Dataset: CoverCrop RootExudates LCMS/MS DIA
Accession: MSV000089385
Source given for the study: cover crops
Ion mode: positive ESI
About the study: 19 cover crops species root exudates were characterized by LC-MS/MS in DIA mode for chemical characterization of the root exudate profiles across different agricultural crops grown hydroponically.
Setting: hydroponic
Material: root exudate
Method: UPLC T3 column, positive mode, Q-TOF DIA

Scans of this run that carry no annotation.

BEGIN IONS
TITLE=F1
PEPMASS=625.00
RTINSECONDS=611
133.087 7
201.047 6
279.094 7
327.078 8
371.163 13
375.250 12
419.277 100
420.280 24
463.303 34
464.307 9
477.283 7
507.329 30
508.333 8
521.308 7
527.262 25
528.266 7
551.354 20
565.334 12
595.380 11
609.360 22
610.364 7
615.314 9
END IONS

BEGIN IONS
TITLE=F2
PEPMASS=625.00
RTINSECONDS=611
133.087 7
201.047 6
279.095 6
339.326 8
371.163 12
375.251 8
419.277 100
420.280 24
463.303 43
464.306 11
477.283 8
507.329 30
508.333 8
527.262 28
528.266 8
551.355 22
552.359 6
565.335 9
595.381 13
609.361 16
610.364 5
615.315 8
END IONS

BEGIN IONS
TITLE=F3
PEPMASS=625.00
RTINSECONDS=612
133.087 7
201.047 6
279.093 6
339.326 7
371.165 12
419.277 100
420.281 23
463.303 74
464.306 19
467.205 10
477.283 9
507.329 31
508.332 8
527.261 27
528.265 7
551.355 24
552.357 7
565.334 6
595.380 17
596.384 5
609.360 9
615.315 6
END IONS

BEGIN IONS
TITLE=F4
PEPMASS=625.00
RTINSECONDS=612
133.087 8
201.047 6
279.094 7
365.146 5
371.165 14
419.276 94
420.280 23
463.302 100
464.306 26
467.205 13
477.282 7
507.329 36
508.332 9
527.261 22
528.264 6
551.355 27
552.359 8
565.334 5
595.380 20
596.384 7
609.360 8
615.313 5
END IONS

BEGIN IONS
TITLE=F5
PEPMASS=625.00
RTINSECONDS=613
133.086 7
201.047 6
279.094 5
291.232 4
327.230 4
365.146 5
371.165 16
419.277 65
420.280 16
463.302 100
464.306 24
465.308 4
467.205 13
477.281 4
507.328 37
508.331 10
527.262 14
551.354 23
552.358 6
595.380 19
596.383 6
609.358 5
END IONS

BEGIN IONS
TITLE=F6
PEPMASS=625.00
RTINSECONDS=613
133.087 7
201.047 5
279.094 5
291.233 4
327.230 4
365.145 7
371.165 17
419.277 44
420.280 10
463.303 100
464.307 26
465.309 4
467.205 12
507.329 48
508.332 13
521.309 4
527.262 9
551.355 22
552.359 7
595.380 18
596.385 6
615.316 4
END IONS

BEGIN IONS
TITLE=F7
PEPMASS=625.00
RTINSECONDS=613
133.087 7
201.047 5
279.094 5
291.232 4
365.146 8
371.164 20
372.167 3
388.394 4
419.277 28
420.281 7
463.303 100
464.306 26
465.309 4
467.205 11
507.329 62
508.334 18
521.308 5
527.262 8
551.355 24
552.358 8
595.381 18
596.385 6
END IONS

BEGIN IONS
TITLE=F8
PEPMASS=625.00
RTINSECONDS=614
133.087 7
201.047 5
279.094 5
291.232 5
365.146 11
371.163 21
388.394 10
419.277 19
420.280 4
463.303 100
464.306 26
465.310 4
467.205 10
507.329 79
508.332 21
509.335 4
521.307 5
527.262 6
551.355 33
552.357 10
595.380 18
596.385 6
END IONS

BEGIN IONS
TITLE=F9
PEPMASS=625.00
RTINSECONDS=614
133.087 9
201.047 5
279.094 5
291.232 6
365.146 12
371.163 25
388.394 16
389.397 5
419.277 15
463.303 98
464.306 24
467.205 9
507.329 100
508.333 27
509.335 5
521.307 5
523.307 5
527.262 6
551.355 49
552.358 15
595.381 24
596.384 8
END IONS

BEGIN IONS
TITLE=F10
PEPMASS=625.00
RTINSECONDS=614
133.087 9
201.047 5
279.095 5
291.232 6
365.146 11
371.163 22
372.167 4
388.394 14
389.397 4
419.276 11
463.303 75
464.306 19
467.205 7
507.329 100
508.333 27
509.335 5
527.262 4
551.355 59
552.358 17
567.330 4
595.381 29
596.385 10
END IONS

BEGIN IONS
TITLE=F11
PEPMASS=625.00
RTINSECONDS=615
89.060 5
133.087 9
201.047 4
291.232 7
365.146 10
371.163 20
385.293 4
388.394 10
419.277 8
463.303 56
464.306 14
467.205 6
507.329 100
508.332 28
509.335 5
551.355 69
552.359 20
553.361 4
567.330 5
595.381 38
596.385 12
611.357 4
END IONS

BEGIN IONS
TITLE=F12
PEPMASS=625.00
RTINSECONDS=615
133.086 10
177.112 5
201.047 5
291.232 8
365.146 11
371.163 20
385.293 7
388.394 6
419.276 6
463.303 40
464.306 10
467.205 5
507.329 100
508.332 27
509.335 5
551.355 81
552.359 24
553.362 5
567.330 6
595.381 52
596.385 16
611.356 5
END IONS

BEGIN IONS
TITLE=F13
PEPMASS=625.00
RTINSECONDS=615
89.060 5
133.087 12
177.113 6
291.232 10
365.146 11
371.163 21
385.293 11
419.277 6
463.303 31
464.307 8
467.206 5
487.233 8
507.329 100
508.333 28
509.335 5
551.356 96
552.359 28
553.361 6
567.330 6
595.382 68
596.386 23
611.355 7
END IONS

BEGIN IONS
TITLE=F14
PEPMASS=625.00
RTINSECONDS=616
89.060 6
133.086 14
177.112 6
201.046 5
291.233 12
365.146 10
371.163 20
385.293 16
463.303 25
464.307 7
487.232 13
507.329 87
508.333 24
551.355 100
552.359 30
553.361 6
567.330 7
573.398 5
595.382 82
596.385 27
597.388 5
611.356 8
END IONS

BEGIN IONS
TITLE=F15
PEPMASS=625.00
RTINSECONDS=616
89.060 7
133.087 16
177.113 7
291.232 13
365.146 10
371.163 20
385.293 25
463.302 22
464.306 5
487.232 19
507.329 69
508.332 19
527.262 6
551.355 100
552.358 30
553.360 6
567.330 7
573.399 6
595.382 94
596.385 30
597.387 6
611.356 10
END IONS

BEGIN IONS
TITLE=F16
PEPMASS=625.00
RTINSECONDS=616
89.060 8
133.087 18
177.112 9
291.232 15
365.146 10
371.163 20
385.293 32
386.295 7
463.301 19
487.231 27
507.329 52
508.333 13
527.261 7
551.355 92
552.358 27
567.331 6
573.399 6
595.381 100
596.385 32
597.388 7
611.355 10
617.425 6
END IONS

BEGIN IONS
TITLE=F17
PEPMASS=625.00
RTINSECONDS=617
89.060 8
133.086 19
177.112 9
291.232 15
365.146 9
371.163 19
385.293 42
386.296 8
463.300 16
487.231 38
488.235 8
503.205 7
507.328 41
508.333 11
527.262 8
551.355 77
552.358 22
595.382 100
596.385 31
597.389 7
611.356 10
617.425 6
END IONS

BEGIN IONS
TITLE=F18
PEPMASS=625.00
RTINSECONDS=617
89.060 9
98.984 10
133.086 22
177.112 11
291.232 17
365.146 9
371.163 21
385.292 56
386.296 11
463.298 17
487.231 56
488.235 12
503.205 10
507.327 37
508.332 10
527.262 9
551.355 66
552.358 20
595.381 100
596.385 32
611.355 10
617.424 7
END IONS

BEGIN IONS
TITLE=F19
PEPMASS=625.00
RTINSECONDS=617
80.974 10
89.060 12
98.984 31
133.086 28
177.112 15
291.232 20
367.199 12
371.163 26
385.292 84
386.295 17
463.296 20
487.231 87
488.235 18
503.205 15
507.326 40
508.331 10
527.262 10
551.354 61
552.358 18
595.381 100
596.384 30
611.356 10
END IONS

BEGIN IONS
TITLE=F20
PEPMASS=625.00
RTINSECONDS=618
80.974 14
89.060 11
98.984 46
133.086 27
177.112 14
291.232 19
340.394 36
345.217 14
367.199 19
371.163 24
385.292 91
386.296 19
463.291 19
485.290 9
487.231 100
488.235 21
503.205 17
507.325 36
551.353 49
552.357 13
595.381 74
596.384 23
END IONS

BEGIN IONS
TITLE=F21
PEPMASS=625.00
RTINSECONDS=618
80.974 14
89.060 10
98.984 51
133.086 23
177.112 12
291.232 15
340.394 76
341.397 18
345.217 16
367.198 21
371.163 20
385.292 89
386.296 19
463.287 16
485.290 10
487.231 100
488.234 21
503.205 17
507.322 30
551.351 38
595.379 49
596.383 15
END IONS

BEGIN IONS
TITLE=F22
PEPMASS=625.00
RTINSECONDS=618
80.974 14
98.984 47
133.086 19
177.112 9
291.232 11
340.394 100
341.398 24
345.217 14
367.199 19
371.163 16
385.292 79
386.296 16
463.286 14
485.290 10
487.231 95
488.234 19
503.205 17
507.319 24
529.316 9
551.350 30
595.378 35
596.383 10
END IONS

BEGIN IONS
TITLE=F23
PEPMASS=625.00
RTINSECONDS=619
80.974 12
98.985 41
133.086 15
177.112 8
291.232 9
340.394 100
341.397 24
345.218 13
367.199 19
371.163 12
385.293 73
386.296 15
463.287 13
485.289 10
487.231 88
488.235 18
503.205 15
507.318 20
529.316 9
551.348 24
595.377 27
596.382 8
END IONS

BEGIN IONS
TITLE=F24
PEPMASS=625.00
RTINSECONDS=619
80.974 12
98.984 43
133.087 14
291.231 8
340.394 100
341.398 25
345.217 12
367.198 19
371.163 12
385.292 75
386.295 15
463.289 16
481.214 8
485.289 10
487.231 95
488.235 19
503.205 17
507.315 20
529.315 9
551.346 24
573.343 8
595.376 26
END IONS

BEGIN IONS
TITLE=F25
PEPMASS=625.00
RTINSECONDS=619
80.974 12
98.984 46
133.086 13
291.231 7
340.394 91
341.397 22
345.217 13
367.199 24
371.162 12
385.292 78
386.295 16
463.292 17
485.291 10
487.231 100
488.234 20
503.205 19
507.314 19
529.316 11
551.345 23
573.343 8
595.375 25
596.381 7
END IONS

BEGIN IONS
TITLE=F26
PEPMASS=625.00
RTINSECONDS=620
80.974 14
98.984 48
133.087 12
340.394 70
341.397 17
345.217 14
367.199 25
371.163 12
385.292 73
386.295 14
438.286 8
463.294 18
481.215 7
485.290 8
487.231 100
488.235 20
503.205 18
507.316 18
529.316 10
551.345 20
573.343 8
595.375 21
END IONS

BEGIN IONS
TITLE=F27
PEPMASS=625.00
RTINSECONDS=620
80.974 14
98.984 52
133.087 11
340.394 60
341.266 9
341.397 13
345.217 14
367.198 29
371.162 12
385.292 71
386.296 15
438.286 10
443.240 8
463.297 20
481.215 7
487.231 100
488.234 20
503.205 19
507.319 19
529.315 8
551.345 19
595.373 19
END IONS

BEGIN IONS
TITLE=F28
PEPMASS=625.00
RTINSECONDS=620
80.974 15
98.984 58
133.086 11
201.047 8
279.094 8
340.394 50
341.266 10
341.398 12
345.217 15
367.199 34
371.163 13
385.293 71
386.295 14
438.287 14
443.240 12
463.299 21
487.231 100
488.235 19
503.205 20
507.322 23
551.348 18
595.375 19
END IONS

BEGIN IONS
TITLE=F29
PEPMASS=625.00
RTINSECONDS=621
80.974 21
98.984 69
133.087 12
340.394 47
341.267 11
341.397 11
345.217 17
367.199 41
369.197 11
371.164 13
385.293 73
386.296 15
399.273 12
438.287 22
443.241 13
463.300 23
487.232 100
488.235 20
503.205 19
507.326 31
551.350 23
595.376 19
END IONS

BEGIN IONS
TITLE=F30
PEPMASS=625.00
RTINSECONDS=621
80.974 24
98.984 80
133.086 15
340.394 47
341.267 15
345.216 23
367.199 50
369.197 21
371.163 16
385.292 80
386.296 16
399.272 25
438.287 27
438.789 13
463.300 23
479.264 13
487.231 100
488.235 19
503.205 18
507.327 42
551.352 33
595.377 22
END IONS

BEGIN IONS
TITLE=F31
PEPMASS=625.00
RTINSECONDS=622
80.974 28
98.985 100
133.087 18
340.394 46
341.267 18
345.217 26
367.199 66
369.197 31
371.163 16
385.293 92
386.297 19
399.273 43
438.288 42
438.790 20
463.300 25
479.264 19
487.231 94
488.236 18
503.205 17
507.327 51
551.353 49
595.378 34
END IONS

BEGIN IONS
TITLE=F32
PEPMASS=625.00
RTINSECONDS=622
80.974 30
98.984 100
133.086 18
201.047 18
279.094 16
340.394 41
341.266 21
345.217 27
367.199 67
369.197 29
371.164 17
385.293 91
386.296 18
399.274 48
438.288 50
438.788 22
463.300 22
479.263 21
487.232 74
507.328 50
551.354 63
595.380 42
END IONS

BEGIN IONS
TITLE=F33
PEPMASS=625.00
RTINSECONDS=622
80.974 29
98.984 100
133.087 18
201.047 20
279.094 19
340.394 35
341.267 21
345.218 26
367.199 69
369.198 22
371.164 16
385.293 92
386.296 18
399.273 42
438.288 60
438.789 28
463.302 19
479.264 17
487.232 53
507.327 43
551.354 58
595.380 51
END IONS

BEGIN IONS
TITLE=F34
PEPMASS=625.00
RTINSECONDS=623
80.974 29
98.984 100
133.086 19
201.046 22
279.094 22
340.395 32
341.267 20
345.217 27
367.199 71
385.293 83
399.275 31
429.318 23
438.288 64
438.789 29
443.300 22
463.300 18
487.232 41
507.327 39
551.355 56
595.380 56
596.384 18
621.412 17
END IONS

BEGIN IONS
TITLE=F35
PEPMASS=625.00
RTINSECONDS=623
80.974 28
98.985 100
133.087 24
186.186 31
201.047 21
279.094 22
340.394 28
341.267 18
345.217 25
367.199 71
385.293 78
429.318 45
438.287 74
438.789 31
443.300 40
455.242 17
463.301 19
487.233 29
507.328 35
551.355 50
595.381 57
596.384 18
END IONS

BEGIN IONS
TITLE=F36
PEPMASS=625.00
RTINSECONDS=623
80.974 32
98.984 100
133.086 27
186.186 42
201.046 25
279.094 24
340.394 24
345.218 27
367.199 77
385.293 77
395.184 23
429.319 72
438.288 81
438.789 39
443.299 65
455.241 27
463.301 22
487.232 22
495.294 20
507.326 34
551.354 49
595.380 59
END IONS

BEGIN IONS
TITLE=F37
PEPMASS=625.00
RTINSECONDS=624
80.974 30
98.984 99
133.087 27
186.185 41
201.047 26
279.094 26
340.394 24
345.218 28
367.199 71
385.292 78
395.184 37
429.319 100
430.323 22
438.287 85
438.789 39
443.300 81
455.241 31
463.301 22
495.293 22
507.327 29
551.354 44
595.380 49
END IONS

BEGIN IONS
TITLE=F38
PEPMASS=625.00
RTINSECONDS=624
80.974 23
98.984 81
133.086 24
186.185 23
201.047 22
279.094 21
327.230 22
345.217 20
367.199 56
385.292 65
395.185 43
429.319 100
430.322 21
438.287 78
438.789 36
443.300 66
455.242 23
473.345 28
507.326 26
551.352 35
561.397 21
595.379 39
END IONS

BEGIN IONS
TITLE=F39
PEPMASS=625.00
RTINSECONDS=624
80.974 23
98.984 78
133.086 22
201.047 25
279.094 26
327.229 30
345.217 21
367.199 51
385.293 63
395.184 56
429.319 100
430.321 20
438.287 74
438.788 33
443.301 55
473.345 44
487.326 24
495.295 18
507.326 24
551.351 34
561.397 20
595.379 34
END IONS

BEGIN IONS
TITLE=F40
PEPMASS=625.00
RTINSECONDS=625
80.974 22
98.984 75
133.087 23
201.047 25
279.093 21
327.230 32
345.218 17
367.199 49
385.293 58
395.184 69
429.319 100
430.322 22
438.287 72
438.789 34
443.302 35
473.345 57
487.327 42
507.331 18
533.347 16
551.353 32
561.398 23
595.379 28
END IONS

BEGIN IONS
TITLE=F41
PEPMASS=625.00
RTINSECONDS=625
80.974 22
98.984 71
133.087 25
201.047 29
279.094 26
327.229 29
367.199 47
385.292 54
395.184 83
429.319 100
430.321 21
438.287 74
438.789 32
443.302 19
473.345 72
487.327 61
507.326 28
517.371 25
551.353 33
561.396 26
583.347 21
595.379 29
END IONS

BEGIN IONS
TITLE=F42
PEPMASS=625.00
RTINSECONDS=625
80.974 18
98.984 63
133.087 20
201.047 22
279.094 24
327.229 20
367.199 40
385.292 44
395.184 89
429.319 100
430.322 21
438.287 65
438.788 32
473.345 75
474.348 17
487.326 66
507.331 18
517.371 33
551.353 32
561.398 29
583.346 23
595.379 28
END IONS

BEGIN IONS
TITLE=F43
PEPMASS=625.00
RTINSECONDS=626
80.974 19
98.984 56
133.087 22
201.047 24
279.093 24
367.199 42
385.293 36
389.168 20
395.185 94
425.216 19
429.319 100
430.321 21
438.287 63
438.789 26
473.345 70
487.327 61
517.371 42
533.348 18
551.354 27
561.397 33
583.346 20
595.379 26
END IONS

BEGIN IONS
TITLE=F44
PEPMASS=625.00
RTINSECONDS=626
98.984 53
133.087 22
201.047 23
279.094 23
309.205 19
367.200 40
385.293 28
389.168 18
395.184 100
399.308 18
425.215 58
429.319 99
430.321 23
438.287 58
438.790 26
473.345 72
487.328 47
517.371 54
531.353 30
551.354 22
561.397 40
595.380 26
END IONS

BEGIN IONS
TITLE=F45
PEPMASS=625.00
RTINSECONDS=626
98.984 30
133.086 15
201.047 17
279.093 15
297.241 14
365.194 26
367.200 25
385.292 15
395.184 64
399.309 14
425.215 100
426.219 21
429.319 61
438.287 37
438.789 17
455.241 14
473.345 48
487.327 19
517.371 35
531.352 27
561.397 31
595.381 15
END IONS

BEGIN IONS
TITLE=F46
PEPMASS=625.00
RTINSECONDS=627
98.984 12
133.087 7
201.046 8
279.095 7
297.241 7
365.194 23
367.200 10
385.293 6
395.184 26
425.215 100
426.219 21
429.319 25
430.323 6
438.288 14
438.790 6
443.333 6
455.241 9
473.345 23
517.371 15
531.353 14
561.398 15
605.423 7
END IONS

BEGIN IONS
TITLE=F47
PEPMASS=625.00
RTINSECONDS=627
98.984 6
129.019 4
133.087 4
201.047 4
279.094 3
281.137 5
365.194 24
366.198 4
367.199 6
395.184 13
425.215 100
426.218 21
429.319 12
438.287 7
438.788 3
443.333 4
455.241 5
473.345 13
517.370 8
531.354 8
561.397 8
605.424 5
END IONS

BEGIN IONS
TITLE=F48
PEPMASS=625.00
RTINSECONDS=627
98.984 4
129.019 4
281.136 5
365.194 25
366.198 5
367.199 4
395.184 8
425.215 100
425.423 4
426.218 23
427.220 3
429.319 8
438.287 5
455.241 4
473.345 9
517.372 6
531.353 5
561.397 6
605.424 4
END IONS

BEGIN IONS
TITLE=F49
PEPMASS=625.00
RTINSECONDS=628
129.018 4
281.137 6
365.194 26
366.198 5
367.200 4
395.184 6
425.215 100
425.424 4
426.218 23
427.221 4
429.319 6
438.288 4
455.241 4
473.345 7
517.371 6
561.397 4
575.381 3
END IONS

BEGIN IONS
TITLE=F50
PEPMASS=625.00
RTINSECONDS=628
129.018 4
185.081 3
281.136 5
341.266 6
365.194 26
366.197 5
367.199 3
395.185 5
425.215 100
425.423 4
426.218 24
427.220 3
429.319 6
438.287 3
455.240 5
473.344 6
517.371 5
531.257 4
561.397 5
575.382 4
605.424 3
END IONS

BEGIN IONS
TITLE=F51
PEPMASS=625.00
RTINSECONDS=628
129.019 4
133.087 3
281.136 5
341.267 12
365.194 24
366.197 4
367.200 4
395.184 4
425.215 100
425.423 4
426.218 22
427.221 3
429.318 8
438.287 3
443.335 3
455.241 7
473.344 6
517.371 6
531.258 6
561.397 5
575.382 4
605.423 3
END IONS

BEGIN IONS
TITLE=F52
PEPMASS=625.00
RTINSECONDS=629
98.985 4
133.087 4
201.047 4
281.137 5
341.267 26
342.270 5
365.194 23
367.200 4
395.184 4
399.309 4
425.215 100
426.219 21
429.318 13
438.288 5
443.335 4
455.242 10
473.345 7
487.361 4
517.372 8
531.258 14
561.397 7
605.424 5
END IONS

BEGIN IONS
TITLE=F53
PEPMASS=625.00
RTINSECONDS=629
133.087 7
201.047 7
279.094 7
341.267 69
342.271 13
365.194 24
367.200 7
399.308 8
425.215 100
426.218 20
429.319 28
438.287 9
443.335 10
455.241 21
473.345 10
487.360 8
517.371 13
531.258 40
532.262 9
547.232 8
561.397 13
605.424 10
END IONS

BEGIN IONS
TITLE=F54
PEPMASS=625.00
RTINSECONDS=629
133.087 11
201.047 11
279.094 11
341.267 100
342.271 19
365.194 13
385.292 11
399.308 12
425.215 56
426.219 11
429.319 50
430.323 12
443.335 15
455.241 26
473.344 12
487.359 12
517.371 15
531.258 81
532.262 18
547.232 15
561.397 16
605.424 15
END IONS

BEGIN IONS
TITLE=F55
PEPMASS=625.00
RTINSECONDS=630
133.087 10
201.047 11
279.094 10
341.266 79
342.270 15
385.292 20
399.309 11
425.215 18
429.318 59
430.322 14
443.334 15
453.282 9
455.241 19
473.344 10
487.360 11
517.371 12
531.258 100
531.383 9
532.261 23
547.231 19
561.397 13
605.422 11
END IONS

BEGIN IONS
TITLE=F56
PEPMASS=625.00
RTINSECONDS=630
133.087 8
201.047 8
279.094 7
341.267 44
342.270 8
376.319 9
385.292 32
386.297 8
399.309 8
429.319 56
430.323 13
443.335 13
455.241 12
487.360 9
517.372 7
531.258 100
531.382 8
532.261 22
533.259 8
547.232 19
561.397 8
605.423 8
END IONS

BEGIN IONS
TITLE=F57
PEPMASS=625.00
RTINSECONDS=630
133.087 7
201.047 7
279.094 6
341.267 20
376.319 11
385.293 53
386.296 10
429.319 59
430.322 13
443.334 10
455.241 8
473.344 5
487.360 8
511.399 8
531.258 100
531.383 6
532.261 21
533.259 7
547.232 19
561.397 5
575.413 6
605.424 5
END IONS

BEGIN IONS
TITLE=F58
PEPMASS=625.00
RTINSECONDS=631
133.087 6
201.047 6
279.094 5
341.267 10
355.283 4
376.319 11
385.293 76
386.296 16
399.309 5
429.319 60
430.322 13
443.335 9
455.241 5
487.360 8
511.399 11
525.242 4
531.258 100
531.381 6
532.261 23
533.259 8
547.232 19
575.412 5
END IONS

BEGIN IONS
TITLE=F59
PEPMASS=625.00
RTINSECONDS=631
133.087 5
201.047 5
279.094 4
341.265 5
355.283 4
376.318 10
385.292 94
386.296 19
399.308 4
429.319 66
430.322 15
443.333 8
487.360 7
511.399 11
525.241 4
531.257 100
531.380 5
532.260 22
533.258 8
547.231 19
575.411 4
619.439 4
END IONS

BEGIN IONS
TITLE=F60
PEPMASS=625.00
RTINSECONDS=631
133.087 5
201.047 4
279.094 4
355.282 4
376.318 8
385.293 100
386.296 20
399.309 4
429.319 77
430.322 18
443.334 6
473.344 4
487.360 7
511.399 9
525.242 5
531.257 97
531.381 5
532.261 22
533.259 8
547.232 19
548.236 4
575.412 4
END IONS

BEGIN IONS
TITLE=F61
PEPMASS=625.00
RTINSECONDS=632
133.086 5
201.047 5
279.094 5
355.283 4
376.319 6
385.293 93
386.296 19
399.308 4
429.319 100
430.322 22
443.333 5
473.344 5
487.361 6
511.399 6
525.242 5
531.257 97
531.381 5
532.261 23
533.259 8
547.231 18
548.235 4
575.412 4
END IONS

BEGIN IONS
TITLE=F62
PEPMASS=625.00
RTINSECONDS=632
133.087 4
201.047 3
279.095 3
355.283 3
385.293 54
386.296 11
429.319 100
429.422 4
429.528 3
430.322 23
431.325 3
443.334 4
473.344 7
487.360 4
525.242 4
531.257 75
531.381 4
532.261 16
533.259 6
547.231 14
575.413 4
END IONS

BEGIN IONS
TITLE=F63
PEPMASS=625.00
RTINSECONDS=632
133.087 3
385.292 28
386.295 6
429.318 100
429.423 3
429.528 4
430.322 23
443.334 3
473.344 11
487.360 4
531.257 59
531.381 3
532.260 13
533.257 4
547.231 11
575.413 3
END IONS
